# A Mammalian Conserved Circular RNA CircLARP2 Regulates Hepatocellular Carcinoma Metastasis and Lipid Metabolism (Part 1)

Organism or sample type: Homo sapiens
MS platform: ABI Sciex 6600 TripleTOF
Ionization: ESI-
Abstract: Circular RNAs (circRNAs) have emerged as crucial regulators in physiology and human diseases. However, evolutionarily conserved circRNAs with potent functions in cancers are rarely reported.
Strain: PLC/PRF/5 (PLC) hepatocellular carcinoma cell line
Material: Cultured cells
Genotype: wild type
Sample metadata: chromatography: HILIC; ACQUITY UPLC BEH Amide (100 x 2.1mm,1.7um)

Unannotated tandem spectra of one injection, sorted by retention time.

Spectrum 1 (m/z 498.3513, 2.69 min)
111.0213	75
271.0523	50
281.2490	25
454.3249	100
462.2693	25

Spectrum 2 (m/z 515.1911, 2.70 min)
61.9910	100
155.0401	50
269.0872	50
301.1136	50
345.1385	100
435.1772	50
454.2920	50

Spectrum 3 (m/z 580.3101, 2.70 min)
44.9994	40
163.1461	20
171.1037	20
253.2167	60
270.0839	60
281.2442	80
283.2366	40
283.2532	20
327.2318	60
355.2593	20
506.2780	20
506.3286	100
506.3508	20
514.2576	20

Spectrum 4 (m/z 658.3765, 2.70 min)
92.9223	20
138.9853	20
169.0860	20
281.2395	40
303.2387	100
327.2318	20
328.2443	20
331.2730	20
506.3160	20
556.2772	20
580.2930	40
584.3347	40
606.3895	20
630.3478	20
630.4749	40
630.5031	20

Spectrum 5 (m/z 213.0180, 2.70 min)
59.0119	100
96.9625	100

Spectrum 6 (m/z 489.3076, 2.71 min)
152.0368	100
489.3087	100

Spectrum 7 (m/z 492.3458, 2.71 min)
196.0386	100
224.0717	33
251.0613	33
267.2303	33
281.2419	33
295.0512	33
313.0654	33
419.1011	33

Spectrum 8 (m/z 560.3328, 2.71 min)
44.9975	33
152.9894	33
220.0264	33
224.0675	33
281.2395	33
283.2461	33
315.0824	33
335.2901	100
492.3283	33
492.3532	100
492.3719	33
508.3416	67

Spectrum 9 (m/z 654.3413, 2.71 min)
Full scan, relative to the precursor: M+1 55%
44.9985	16
59.0129	8
168.0407	8
281.2560	16
283.2366	8
283.2555	8
305.2558	16
327.2191	16
327.2420	24
558.2874	8
580.3099	100
632.3780	8

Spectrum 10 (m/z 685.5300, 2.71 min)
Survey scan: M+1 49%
78.9531	1
168.0462	4
270.0724	1
283.2319	1
327.2293	3
580.2930	4
604.3498	1
614.4576	1
632.4133	1
634.4043	1
685.5270	100

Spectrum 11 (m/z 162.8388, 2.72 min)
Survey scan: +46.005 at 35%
61.9921	100
116.9297	100
125.8927	50
135.0461	50

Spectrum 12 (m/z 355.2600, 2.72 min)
59.0129	67
88.0363	33
101.0716	100
110.0241	100
110.8984	33
111.0198	67
112.0273	33
140.0375	67
152.0315	67
153.0294	33
200.0566	100
216.1337	33
243.0641	33
281.2418	33
311.2555	33
355.2619	33

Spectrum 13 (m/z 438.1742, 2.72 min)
146.8664	100
170.0539	100
181.0916	100
204.0693	100
258.1483	100
304.0760	100
338.1263	100
354.1795	100
355.1639	100
372.2027	100

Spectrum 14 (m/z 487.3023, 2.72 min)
59.0140	33
187.0834	33
372.1864	33
383.1251	33
450.2071	100
451.2004	67
451.3467	67
451.3586	33

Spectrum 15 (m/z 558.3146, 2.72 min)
253.2166	40
255.2285	60
270.0608	40
281.2583	60
283.2602	20
303.2337	80
305.2435	100
324.7632	20
328.2467	20
333.2785	40
334.2797	20
391.1121	20
391.1482	40
506.2843	40
506.3222	40
507.3123	20
508.2844	20
508.3161	40
508.3510	20
556.2936	20

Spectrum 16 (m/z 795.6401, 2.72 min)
92.9305	13
94.9241	3
687.5408	100
688.5581	6
744.5654	6
745.5626	16
795.6319	8

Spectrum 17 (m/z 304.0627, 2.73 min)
94.9268	25
107.0365	12
110.0241	37
111.0286	25
112.0214	12
130.0925	25
134.0470	100
200.0487	12

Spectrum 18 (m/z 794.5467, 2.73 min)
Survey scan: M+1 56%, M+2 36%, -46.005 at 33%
92.9291	5
255.2352	3
281.2489	4
281.2607	3
685.4901	3
685.5195	6
685.5563	3
686.5022	3
687.5371	100
688.5507	16
720.5419	3
737.5157	4
737.5501	4
744.5654	28
745.5510	3
745.5741	5

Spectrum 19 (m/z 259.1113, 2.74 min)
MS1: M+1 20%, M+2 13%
42.0009	13
74.0234	100
88.0429	52
91.0572	13
181.1351	13
213.1221	26

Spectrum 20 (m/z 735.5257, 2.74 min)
685.5308	38
686.5282	3
687.5374	100
688.5399	8

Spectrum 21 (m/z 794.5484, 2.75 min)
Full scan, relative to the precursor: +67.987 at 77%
92.9305	21
255.2331	13
281.2513	17
281.2584	8
659.5107	4
660.5431	4
661.4968	4
683.3583	4
685.5272	74
686.5135	8
686.5282	28
686.5613	4
687.4894	4
687.5410	82
688.4956	4
688.5472	17
720.5497	4
735.4949	4
742.5387	13
744.4736	8
744.5464	100
745.5359	8
745.5782	4

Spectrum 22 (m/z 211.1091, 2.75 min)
92.9264	100
94.9214	100
94.9310	50
94.9789	50
121.0295	50
130.0877	100

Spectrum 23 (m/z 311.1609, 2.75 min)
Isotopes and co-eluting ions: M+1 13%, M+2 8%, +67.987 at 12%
91.0572	50
138.9902	50
166.1264	50
229.1269	100
311.1639	50

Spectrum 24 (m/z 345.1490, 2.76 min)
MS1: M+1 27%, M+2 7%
41.0015	4
41.9972	12
68.0454	4
74.0234	73
82.0697	4
98.0628	4
99.0560	4
108.0347	4
111.0553	16
125.0711	8
127.0827	8
135.0854	8
150.1300	8
160.1111	8
166.1173	12
176.1023	8
178.1294	25
192.1353	8
195.1582	8
207.1501	8
217.1326	8
223.1409	8
227.0684	32
235.1448	100
267.1661	20
299.1662	24
311.1490	12
311.1738	12

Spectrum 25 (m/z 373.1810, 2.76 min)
42.0009	4
59.0097	9
74.0222	4
111.0183	100
111.0524	4
125.0695	9
127.0827	4
137.0457	4
157.0341	13
164.0664	4
166.1227	4
166.1608	4
189.0567	4
194.1564	4
207.1501	4
210.1458	4
235.1469	22
238.1862	4
259.0613	4
261.0758	22
262.0826	9
263.1733	9
267.1753	9
299.1541	9
311.1540	4
311.1713	4
327.1734	4
339.1943	9

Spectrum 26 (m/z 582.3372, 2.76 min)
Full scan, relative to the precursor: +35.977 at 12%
44.9994	20
168.0353	20
168.0462	20
181.0538	20
255.2286	80
261.0872	40
270.0747	40
279.2237	20
307.2550	20
327.2293	20
350.7870	20
357.2591	40
357.2777	60
508.2973	100
532.3053	20
532.3442	20

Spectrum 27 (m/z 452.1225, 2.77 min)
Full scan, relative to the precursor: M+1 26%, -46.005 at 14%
44.9937	10
75.0071	20
85.0275	10
87.0057	10
99.0085	10
123.0100	10
130.0877	10
134.0487	51
135.0461	10
141.0153	10
144.8690	20
168.0407	10
196.0346	10
199.0404	31
227.0366	10
227.2018	10
229.0461	20
255.2241	20
257.0523	20
271.0593	10
317.0659	100
334.0742	10
382.2593	10
382.2841	10
392.0854	10
410.3563	10
416.2122	10
452.1203	65

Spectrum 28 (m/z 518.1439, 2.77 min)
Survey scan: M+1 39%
92.9223	5
111.0242	100
134.0470	97
255.2263	26
268.7900	5
271.0662	54
281.2442	16
283.2390	5
283.2650	5
292.0779	5
293.2293	5
383.1004	5
406.1119	67
500.0279	5
508.3035	5
509.2766	5
518.1364	26

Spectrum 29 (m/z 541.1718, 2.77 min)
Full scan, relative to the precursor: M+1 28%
134.0470	100
135.0527	2
271.0662	34
272.0642	2
406.1176	63
518.1588	2
541.1727	50

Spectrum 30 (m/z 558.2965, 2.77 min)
44.9947	7
113.0215	7
134.0470	100
140.0059	7
168.0407	7
253.2234	27
255.2330	91
270.0746	20
271.0431	7
271.0616	44
281.2325	7
281.2513	20
283.2603	20
333.2914	7
391.1288	34
406.1204	57
407.1320	7
506.2780	13
506.3160	20
508.3067	43
509.2892	7
509.3241	7
541.1760	45
542.1440	7
542.1865	27
